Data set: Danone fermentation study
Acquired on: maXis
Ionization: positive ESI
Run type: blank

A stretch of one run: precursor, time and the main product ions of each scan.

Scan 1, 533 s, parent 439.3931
m/z|abundance
439.3948|80
437.2345|100
423.3339|63
421.3788|49
297.2541|26
283.1809|36
214.8902|44
133.0851|26
109.1052|32
89.0577|41

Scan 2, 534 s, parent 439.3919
m/z|abundance
439.3884|100
437.3808|54
437.2323|48
423.3206|29
420.3386|20
133.1027|22
109.1032|24
95.0870|34
89.0621|27
81.0713|24

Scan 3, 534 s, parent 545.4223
m/z|abundance
545.4161|100
543.3972|21
542.8287|16
542.4191|11
542.3308|10
409.7736|8
389.2453|10
261.1477|36
246.1516|8
233.1722|10

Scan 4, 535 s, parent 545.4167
m/z|abundance
545.4174|100
543.4094|7
542.8413|7
542.3364|7
262.1455|20
261.1470|81
195.1263|6
147.1151|5
119.0863|4
81.0701|5

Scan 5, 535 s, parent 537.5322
m/z|abundance
537.5365|66
535.3890|7
534.3724|8
520.4729|18
502.4521|6
299.3053|22
283.2832|24
282.2794|100
281.2970|17
276.2673|13

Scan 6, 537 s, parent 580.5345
m/z|abundance
578.4000|49
577.4498|7
577.3946|100
563.5256|8
562.5198|33
310.3204|10
282.2781|11
265.2722|7
264.2676|32
252.2749|7

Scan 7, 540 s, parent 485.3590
m/z|abundance
485.3653|100
483.4022|39
483.3553|20
482.7838|15
467.3604|41
452.8267|17
328.2030|14
201.0895|15
141.1666|15
89.0611|17

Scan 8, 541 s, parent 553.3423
m/z|abundance
551.6373|16
551.5115|13
550.6300|13
498.2792|22
497.2769|100
441.2146|12
282.2783|13
133.0878|7
117.0917|16
108.0883|7

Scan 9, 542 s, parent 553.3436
m/z|abundance
551.6331|17
551.4988|12
550.6303|23
498.2868|31
497.2808|100
442.2238|12
441.2182|17
282.2795|25
175.1302|11
117.0911|27

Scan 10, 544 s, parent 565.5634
m/z|abundance
565.5662|98
563.3835|8
327.3384|18
311.3133|19
310.3107|76
309.3252|18
299.3049|14
283.2816|16
282.2807|100
281.2985|9

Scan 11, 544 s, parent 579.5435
m/z|abundance
579.5479|24
577.3914|100
576.4276|3
563.5585|3
563.5110|4
324.2913|6
310.3129|7
299.3070|4
282.2802|12
281.2965|4

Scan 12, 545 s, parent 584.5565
m/z|abundance
582.5516|43
582.4432|62
582.3681|81
581.5743|57
581.3670|100
567.5630|38
566.5560|73
548.5443|60
310.3163|38
281.2556|40

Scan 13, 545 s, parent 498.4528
m/z|abundance
498.4537|24
478.4587|10
316.2840|11
299.2816|23
298.2737|100
288.2531|11
271.2460|18
270.2429|95
250.2547|7
106.0855|7

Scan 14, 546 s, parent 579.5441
m/z|abundance
579.5428|19
577.4744|20
577.3907|100
324.2862|8
323.3151|5
311.3116|4
310.3070|4
295.2328|5
282.2819|9
280.2612|3

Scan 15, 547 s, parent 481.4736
m/z|abundance
481.4721|98
479.4359|12
467.3579|11
299.3075|14
283.2835|12
282.2807|100
281.2930|13
243.2475|17
226.2203|57
225.2295|21

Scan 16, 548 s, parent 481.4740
m/z|abundance
481.4727|59
467.3569|23
299.3062|19
283.2826|14
282.2809|75
271.2689|13
254.2491|19
244.2468|17
243.2425|16
226.2155|100

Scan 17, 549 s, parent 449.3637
m/z|abundance
449.3602|100
447.3341|25
447.2430|11
446.3276|6
433.3797|9
256.2705|6
250.0737|6
149.0255|7
123.1163|5
85.0982|9

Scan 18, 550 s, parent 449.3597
m/z|abundance
449.3641|100
447.3409|55
447.2957|37
446.3193|31
440.3196|14
339.0999|10
289.1638|10
151.0976|12
145.0177|12
85.1037|13

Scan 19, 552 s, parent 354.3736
m/z|abundance
354.3749|100
352.2166|2
338.3466|2
335.2751|1
335.2383|1
300.2571|1
195.1210|2
185.0991|1
102.0927|3
88.0779|2

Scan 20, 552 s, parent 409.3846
m/z|abundance
409.3792|100
407.3667|24
394.3720|23
197.1336|26
157.0983|29
147.1111|31
145.1042|31
105.0715|38
95.0877|42
81.0704|50

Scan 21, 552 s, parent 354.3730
m/z|abundance
354.3730|100
352.3651|2
352.3271|3
352.2680|3
335.2729|2
191.0337|3
114.0880|3
97.0999|3
83.0871|2
77.0088|2

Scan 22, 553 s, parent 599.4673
m/z|abundance
599.4629|4
597.4769|4
597.4376|4
596.5402|4
413.3716|7
412.3662|33
411.3627|100
317.1722|5
229.0000|5
213.0061|6

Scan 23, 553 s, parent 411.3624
m/z|abundance
411.3598|100
409.3864|16
394.3964|8
177.1614|9
175.1578|9
133.0987|10
121.0964|10
119.0872|8
95.0883|8
81.0698|12

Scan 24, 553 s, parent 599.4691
m/z|abundance
599.4745|5
597.4984|5
596.5370|6
413.3757|7
412.3667|27
411.3628|100
317.1707|20
315.1547|5
229.0000|5
197.0117|7

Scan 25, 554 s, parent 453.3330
m/z|abundance
453.3344|100
451.3839|14
436.4194|11
270.3071|9
237.2366|7
188.0367|9
187.0357|90
187.0103|10
184.1345|21
133.0883|10

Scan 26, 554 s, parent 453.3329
m/z|abundance
453.3367|100
451.3872|10
450.4227|5
437.4126|4
436.4100|14
239.1530|4
205.0450|8
188.0398|5
187.0363|63
101.0720|5

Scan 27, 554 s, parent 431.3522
m/z|abundance
431.3545|73
429.3737|88
429.3220|19
429.2803|14
219.1378|8
177.0913|8
167.0708|34
166.0945|9
165.0923|100
151.0793|8

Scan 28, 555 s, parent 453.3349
m/z|abundance
453.3344|100
451.4012|4
436.4166|5
419.2737|2
239.1514|4
205.0500|9
188.0373|3
187.0373|41
184.1339|4
101.0735|4

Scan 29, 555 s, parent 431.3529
m/z|abundance
431.3528|100
429.3744|96
429.2809|14
205.1193|10
191.1106|15
177.0914|15
167.0708|39
165.0914|91
163.1106|17
151.0751|11

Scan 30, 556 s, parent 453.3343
m/z|abundance
453.3353|100
451.3951|10
436.4192|4
413.2842|3
270.3161|5
239.1427|5
205.0484|8
188.0385|4
187.0368|55
138.1331|4
